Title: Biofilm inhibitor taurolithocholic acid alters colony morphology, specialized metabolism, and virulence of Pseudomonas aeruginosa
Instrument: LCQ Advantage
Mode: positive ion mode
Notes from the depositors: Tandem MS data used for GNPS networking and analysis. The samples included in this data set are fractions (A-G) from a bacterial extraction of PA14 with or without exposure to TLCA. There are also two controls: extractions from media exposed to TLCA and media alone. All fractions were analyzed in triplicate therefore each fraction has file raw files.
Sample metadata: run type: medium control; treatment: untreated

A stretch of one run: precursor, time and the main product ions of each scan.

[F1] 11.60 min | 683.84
268.75|4%
354.75|9%
358.43|27%
428.70|100%
677.56|4%
683.74|15%

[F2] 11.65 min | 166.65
92.70|4%
104.91|4%
119.77|4%
120.74|7%
134.42|3%
138.77|11%
148.06|4%
148.79|79%
149.70|5%
165.13|4%
166.84|100%

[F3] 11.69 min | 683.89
354.74|13%
357.92|5%
358.53|24%
372.49|4%
428.77|100%
444.50|4%
683.89|12%

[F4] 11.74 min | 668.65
350.43|33%
396.96|100%
438.96|9%
465.67|30%
489.51|52%
531.95|59%
532.83|31%
570.74|24%
597.47|14%
605.31|21%
623.28|11%
668.98|80%

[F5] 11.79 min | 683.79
354.76|15%
358.44|28%
428.74|100%
683.70|8%

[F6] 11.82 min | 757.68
238.62|6%
266.89|6%
280.74|12%
282.56|10%
298.44|100%
344.33|5%
354.85|12%
358.24|39%
414.51|7%
428.71|42%
502.02|8%
502.70|58%
650.94|6%
727.04|5%

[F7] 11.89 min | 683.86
284.70|6%
354.82|10%
358.50|24%
428.73|100%
683.73|7%

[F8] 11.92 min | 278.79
92.69|10%
132.91|10%
146.86|12%
148.79|60%
166.56|74%
203.01|10%
204.49|100%
241.79|14%
242.64|11%
260.71|51%
261.63|54%
263.38|11%
277.17|13%
278.91|90%

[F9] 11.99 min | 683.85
354.78|11%
358.44|25%
428.71|100%
683.79|10%

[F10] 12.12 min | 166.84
119.77|4%
122.59|3%
124.23|6%
134.36|10%
138.72|9%
139.89|3%
148.79|54%
152.57|10%
164.60|3%
166.83|100%

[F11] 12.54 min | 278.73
115.80|9%
140.59|4%
148.93|23%
166.60|90%
185.64|7%
192.66|6%
204.43|100%
209.89|6%
232.61|8%
242.57|10%
248.88|5%
260.45|38%
263.23|5%
278.92|72%

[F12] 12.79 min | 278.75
122.64|6%
148.83|15%
165.81|7%
166.66|50%
200.54|11%
203.71|9%
204.52|100%
209.71|6%
235.54|7%
250.83|9%
259.53|6%
260.70|24%
263.91|8%
278.84|68%

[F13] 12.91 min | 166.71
104.60|3%
110.62|3%
119.94|3%
120.86|13%
133.54|4%
134.62|4%
147.82|3%
148.74|53%
149.65|7%
152.63|8%
166.82|100%

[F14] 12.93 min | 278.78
145.67|4%
148.86|30%
166.64|38%
182.55|8%
201.07|6%
203.68|13%
204.63|100%
215.62|6%
218.48|5%
222.89|11%
234.82|7%
260.41|25%
278.78|53%

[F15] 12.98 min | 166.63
83.30|3%
106.94|6%
119.80|8%
120.66|3%
124.90|4%
138.25|6%
139.01|4%
148.70|67%
149.57|4%
152.26|4%
166.81|100%

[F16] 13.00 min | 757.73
240.75|7%
280.76|16%
282.61|16%
298.41|100%
354.64|5%
358.60|23%
372.84|5%
414.54|10%
428.75|32%
444.63|8%
502.68|42%
518.91|5%
677.96|10%
726.25|9%

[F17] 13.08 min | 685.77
354.82|17%
355.82|11%
358.44|24%
359.32|13%
360.46|8%
372.14|5%
428.78|77%
429.83|100%
430.80|32%
445.93|5%
652.52|5%
684.17|6%
685.90|9%

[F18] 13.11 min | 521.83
297.38|6%
333.66|7%
351.18|15%
395.53|64%
408.77|7%
409.66|100%
521.94|8%

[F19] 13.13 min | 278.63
144.39|16%
148.90|59%
166.62|61%
203.29|12%
204.49|100%
208.39|14%
220.89|15%
222.95|14%
242.87|23%
245.76|12%
260.15|41%
260.78|24%
263.78|12%
278.77|64%

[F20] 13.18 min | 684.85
354.81|18%
355.85|8%
358.49|15%
359.38|9%
428.75|100%
429.78|44%
444.83|7%
666.47|4%
684.79|5%

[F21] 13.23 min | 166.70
104.74|2%
122.77|2%
133.72|3%
136.40|2%
138.03|3%
138.78|4%
148.64|36%
149.59|3%
152.46|12%
166.81|100%

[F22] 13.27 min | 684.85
354.74|12%
355.67|6%
358.48|14%
359.44|7%
428.77|100%
429.82|29%
666.65|5%

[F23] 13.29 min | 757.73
266.74|17%
280.90|30%
282.53|13%
297.51|24%
298.43|62%
358.43|12%
370.34|4%
414.64|8%
428.73|74%
502.71|100%
668.14|6%

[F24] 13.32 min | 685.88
354.92|10%
355.92|11%
356.87|8%
358.49|19%
359.56|17%
360.56|5%
428.76|59%
429.78|100%
430.76|50%
445.75|5%
685.83|7%

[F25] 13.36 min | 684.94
354.65|7%
358.50|17%
359.49|11%
428.78|100%
429.78|55%
684.77|14%

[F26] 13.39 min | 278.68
148.80|39%
166.62|65%
194.88|8%
201.65|7%
204.48|100%
217.83|5%
229.31|7%
232.79|8%
242.74|8%
245.37|5%
249.71|5%
260.34|25%
261.15|23%
278.99|47%

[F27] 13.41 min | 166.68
82.78|3%
106.70|3%
108.51|3%
119.89|6%
120.77|4%
124.26|4%
134.59|8%
138.92|6%
148.72|58%
151.36|6%
152.65|5%
166.85|100%

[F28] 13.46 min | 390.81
112.68|6%
148.85|100%
166.65|59%
260.46|27%
277.82|5%
278.67|86%

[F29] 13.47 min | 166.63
104.58|5%
119.72|15%
120.82|13%
122.81|4%
124.56|11%
130.73|3%
134.65|5%
138.75|12%
148.01|12%
148.70|68%
150.04|9%
152.28|19%
164.79|5%
166.77|100%

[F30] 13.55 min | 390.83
112.65|5%
148.86|100%
166.63|45%
260.41|32%
278.04|8%
278.69|82%

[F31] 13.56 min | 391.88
112.48|5%
148.89|62%
166.67|25%
259.23|6%
260.38|63%
278.63|100%

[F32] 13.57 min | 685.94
284.65|6%
299.62|5%
354.77|14%
355.87|16%
356.73|14%
358.63|16%
359.52|21%
360.53|18%
372.45|7%
428.76|100%
429.81|91%
430.78|94%
446.93|5%
685.79|24%

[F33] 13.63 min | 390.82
112.56|5%
148.86|98%
166.64|50%
259.48|7%
260.41|30%
278.61|100%
358.64|5%

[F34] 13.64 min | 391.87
112.42|6%
148.83|72%
166.64|23%
260.43|58%
278.62|100%

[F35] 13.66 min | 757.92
266.81|11%
280.87|7%
282.33|15%
296.76|7%
297.72|11%
298.47|100%
324.93|5%
354.89|11%
358.36|48%
414.89|5%
428.71|60%
502.67|90%
740.35|8%
758.15|5%

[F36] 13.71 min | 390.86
112.32|5%
148.85|100%
166.65|48%
260.40|21%
278.66|75%

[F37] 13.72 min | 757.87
266.69|8%
280.86|13%
282.44|9%
284.60|5%
297.37|7%
298.47|100%
312.29|5%
344.49|5%
356.74|6%
358.40|24%
428.75|37%
502.69|58%
518.50|6%
757.92|7%

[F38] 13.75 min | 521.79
297.50|9%
333.53|10%
350.95|6%
395.48|58%
409.64|100%
521.87|11%

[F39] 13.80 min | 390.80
112.62|5%
148.86|100%
166.63|63%
260.41|20%
278.60|88%

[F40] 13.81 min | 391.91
112.46|5%
148.88|85%
166.64|27%
258.80|5%
260.26|54%
278.63|100%

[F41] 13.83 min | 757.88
264.67|4%
266.63|7%
280.83|15%
282.59|7%
298.40|100%
354.73|6%
358.39|19%
428.71|42%
502.63|61%
622.97|6%
740.44|7%

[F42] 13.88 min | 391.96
112.56|7%
148.85|65%
166.65|34%
259.07|7%
260.34|78%
278.61|100%

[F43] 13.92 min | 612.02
237.99|24%
268.56|7%
296.43|6%
298.53|9%
300.54|11%
354.75|40%
355.70|27%
356.68|47%
370.14|6%
372.07|13%
373.71|8%
414.77|7%
603.42|7%
611.77|100%

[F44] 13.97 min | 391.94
148.86|62%
166.65|30%
259.51|5%
260.40|60%
277.85|5%
278.66|100%

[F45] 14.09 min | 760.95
297.88|18%
298.58|89%
299.54|58%
300.45|79%
358.51|19%
428.78|23%
429.81|23%
430.78|49%
502.89|45%
503.74|55%
504.75|100%
505.84|23%
742.49|23%
760.76|19%

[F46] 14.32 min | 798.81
401.21|19%
589.71|25%
613.95|24%
626.11|26%
643.91|67%
685.86|11%
732.45|45%
738.42|12%
761.85|25%
798.80|100%

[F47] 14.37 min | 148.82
72.64|2%
85.90|4%
106.70|2%
113.44|2%
115.93|3%
116.71|9%
129.52|3%
130.67|15%
131.75|2%
132.81|2%
134.05|5%
135.55|2%
146.87|4%
148.88|100%

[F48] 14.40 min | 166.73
119.69|14%
120.77|21%
134.56|5%
138.82|8%
147.60|6%
148.72|74%
149.63|4%
152.38|4%
166.82|100%

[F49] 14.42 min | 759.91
281.01|12%
298.48|100%
299.51|42%
300.45|18%
358.57|16%
359.40|10%
360.38|7%
428.78|25%
429.77|30%
430.80|13%
502.69|44%
503.77|69%
504.73|34%
741.47|14%

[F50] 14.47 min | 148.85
85.53|3%
86.88|1%
104.63|4%
106.79|1%
116.58|11%
120.96|1%
130.37|3%
132.09|1%
134.58|4%
146.51|3%
148.85|100%

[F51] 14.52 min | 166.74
104.89|4%
106.86|5%
119.85|21%
120.83|16%
138.65|9%
148.64|45%
149.47|6%
152.38|12%
165.13|8%
166.78|100%

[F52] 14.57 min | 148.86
72.73|4%
115.91|2%
120.62|2%
121.84|1%
129.03|1%
129.74|2%
130.66|4%
131.76|1%
134.60|2%
148.89|100%

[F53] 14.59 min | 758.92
266.67|8%
280.79|19%
282.65|9%
297.39|5%
298.48|100%
299.52|20%
354.67|8%
358.44|20%
359.43|7%
428.67|42%
429.85|19%
502.68|90%
503.78|21%
740.75|6%

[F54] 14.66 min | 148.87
72.65|1%
85.85|1%
100.40|2%
116.50|6%
129.49|4%
130.77|13%
131.54|2%
132.56|7%
134.38|4%
148.88|100%

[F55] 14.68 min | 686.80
354.96|4%
355.73|4%
358.53|10%
359.44|8%
360.54|15%
428.75|59%
429.76|28%
430.78|100%
431.84|20%
668.41|5%
684.74|4%
686.82|11%

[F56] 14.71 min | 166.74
119.89|35%
120.93|23%
134.71|6%
138.71|6%
148.70|66%
149.69|10%
166.77|100%

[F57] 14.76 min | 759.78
266.78|9%
280.92|11%
298.49|97%
299.50|50%
300.48|13%
354.71|10%
358.51|33%
359.54|8%
428.81|33%
429.81|47%
502.71|48%
503.69|100%
504.66|23%
741.56|16%

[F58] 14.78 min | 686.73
354.75|9%
356.02|5%
356.78|8%
358.45|11%
359.34|6%
360.54|11%
428.78|44%
429.75|41%
430.77|100%
668.55|10%

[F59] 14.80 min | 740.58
401.45|32%
512.06|21%
527.97|35%
560.60|17%
562.20|39%
566.32|9%
596.60|25%
600.40|35%
603.98|12%
715.23|28%
722.00|14%
723.07|98%
724.13|12%
739.05|100%

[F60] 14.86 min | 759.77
281.96|10%
284.48|7%
298.48|100%
299.49|44%
300.49|21%
358.56|17%
359.45|10%
428.79|27%
429.77|25%
430.66|12%
502.75|42%
503.67|91%
504.77|30%
741.57|13%

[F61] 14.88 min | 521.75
297.56|5%
333.62|7%
351.09|12%
394.59|14%
395.52|52%
409.68|100%
514.96|4%
521.67|7%

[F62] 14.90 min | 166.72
92.84|5%
104.78|4%
106.87|4%
119.81|11%
120.65|8%
124.63|2%
134.46|4%
138.83|6%
148.68|28%
149.42|3%
152.33|12%
164.09|3%
166.84|100%

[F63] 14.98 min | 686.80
354.80|7%
355.71|7%
356.79|18%
358.58|13%
359.50|6%
360.49|9%
361.44|5%
428.72|57%
429.78|46%
430.73|100%
431.83|14%
462.56|5%
668.56|10%
686.82|5%

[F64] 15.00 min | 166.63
83.70|6%
103.39|5%
104.68|10%
108.57|4%
119.79|14%
120.91|18%
124.65|6%
133.90|8%
134.61|7%
138.66|11%
147.55|8%
148.69|57%
164.94|4%
166.75|100%

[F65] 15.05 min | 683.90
284.57|4%
354.81|16%
358.46|27%
428.75|100%
683.77|13%

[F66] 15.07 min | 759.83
280.93|17%
297.86|17%
298.56|100%
299.52|54%
300.54|17%
354.67|14%
358.40|32%
360.44|13%
428.68|50%
429.79|38%
502.72|73%
503.70|95%
504.67|37%
741.48|23%

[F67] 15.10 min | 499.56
202.93|57%
232.81|29%
274.00|37%
316.34|71%
386.60|27%
390.73|100%
397.69|39%
403.73|13%
467.73|51%
470.87|37%
482.40|31%
485.23|64%
490.19|16%
495.35|50%

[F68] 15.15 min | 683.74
354.72|12%
358.43|29%
428.74|100%
444.75|4%
683.88|4%

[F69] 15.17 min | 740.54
349.94|72%
582.06|91%
586.77|39%
613.65|36%
666.72|56%
669.12|54%
679.80|43%
693.56|19%
697.21|20%
707.84|8%
712.96|100%

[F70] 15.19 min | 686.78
354.83|9%
355.78|8%
356.85|11%
358.41|11%
359.59|15%
360.52|10%
428.83|44%
429.82|51%
430.75|100%
431.86|11%
444.58|5%
668.56|11%
685.04|6%
686.92|5%

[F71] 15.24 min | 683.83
284.66|6%
354.81|13%
358.43|31%
428.75|100%
683.47|5%

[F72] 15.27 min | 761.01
282.71|13%
298.54|93%
299.65|34%
300.53|40%
301.54|13%
428.86|14%
429.71|23%
430.69|35%
502.72|27%
503.77|46%
504.73|100%
505.66|27%
742.60|27%
760.86|31%

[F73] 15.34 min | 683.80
354.70|9%
358.41|32%
428.73|100%
683.82|11%

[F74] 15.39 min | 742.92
526.94|92%
540.99|27%
602.21|22%
622.88|16%
654.62|5%
699.06|30%
708.04|19%
722.55|23%
742.99|100%

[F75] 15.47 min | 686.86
354.77|5%
356.80|8%
358.71|8%
359.61|12%
360.47|7%
361.42|5%
428.71|60%
429.75|43%
430.71|100%
431.75|27%
446.75|5%
668.62|12%
686.95|17%

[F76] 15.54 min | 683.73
284.73|4%
354.81|11%
358.42|41%
428.75|100%
683.86|4%

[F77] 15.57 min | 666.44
327.53|30%
490.80|39%
529.54|73%
546.51|100%
550.72|75%
554.02|68%
565.96|70%
591.28|50%
607.60|15%
616.03|76%
646.00|15%
648.06|21%
666.38|46%

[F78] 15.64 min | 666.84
406.80|68%
515.72|17%
538.47|57%
539.73|47%
552.51|100%
553.86|9%
609.66|29%
622.81|44%
648.91|18%
667.01|82%

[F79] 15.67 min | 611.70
268.86|25%
284.06|18%
299.31|43%
354.80|61%
355.79|100%
356.74|81%
362.62|12%
372.02|17%
441.78|15%
484.56|12%
490.82|13%
505.49|13%
593.64|13%
611.79|29%

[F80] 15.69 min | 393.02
112.30|8%
148.89|100%
149.91|49%
150.86|12%
166.60|33%
167.60|19%
168.62|9%
260.27|26%
261.14|63%
262.24|10%
278.61|56%
279.67|91%
280.63|21%
391.19|6%

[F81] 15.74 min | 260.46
135.90|8%
168.76|11%
184.78|7%
196.74|5%
198.80|6%
224.65|19%
232.76|8%
242.49|100%
245.31|7%
246.61|5%

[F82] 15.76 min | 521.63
297.43|7%
333.56|8%
351.16|10%
381.43|6%
394.90|8%
395.59|55%
408.86|6%
409.66|100%

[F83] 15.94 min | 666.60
417.75|27%
638.29|100%

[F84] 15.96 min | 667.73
561.52|91%
650.08|100%

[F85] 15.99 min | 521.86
283.48|6%
297.69|12%
333.34|6%
351.33|11%
394.66|5%
395.55|54%
408.81|8%
409.64|100%
521.79|12%

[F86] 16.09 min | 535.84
298.21|15%
311.48|22%
347.34|18%
391.48|12%
395.29|14%
409.77|23%
417.47|10%
423.51|100%
463.73|10%
475.85|16%
494.47|11%
502.59|11%
518.64|41%
535.92|21%

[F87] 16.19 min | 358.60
184.98|37%
206.72|37%
208.35|21%
224.88|39%
286.88|84%
302.19|71%
304.46|29%
312.02|32%
322.88|65%
329.77|100%
339.46|40%
340.73|100%
344.28|57%
358.87|82%

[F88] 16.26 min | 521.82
297.60|7%
333.50|11%
351.24|10%
394.82|7%
395.59|52%
409.01|6%
409.67|100%
521.82|17%

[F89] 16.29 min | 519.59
298.22|70%
299.25|27%
312.40|12%
348.66|23%
379.06|12%
391.06|18%
393.68|21%
407.65|100%
414.77|11%
426.73|13%
435.75|12%
487.21|24%
502.57|16%
505.42|13%

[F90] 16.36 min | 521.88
297.62|6%
333.48|8%
395.55|39%
409.58|100%
521.86|14%

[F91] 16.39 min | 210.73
84.77|4%
106.71|2%
108.62|3%
124.73|4%
127.53|4%
134.57|3%
148.83|33%
150.79|6%
166.73|34%
174.92|5%
182.88|7%
192.66|33%
201.77|5%
210.85|100%
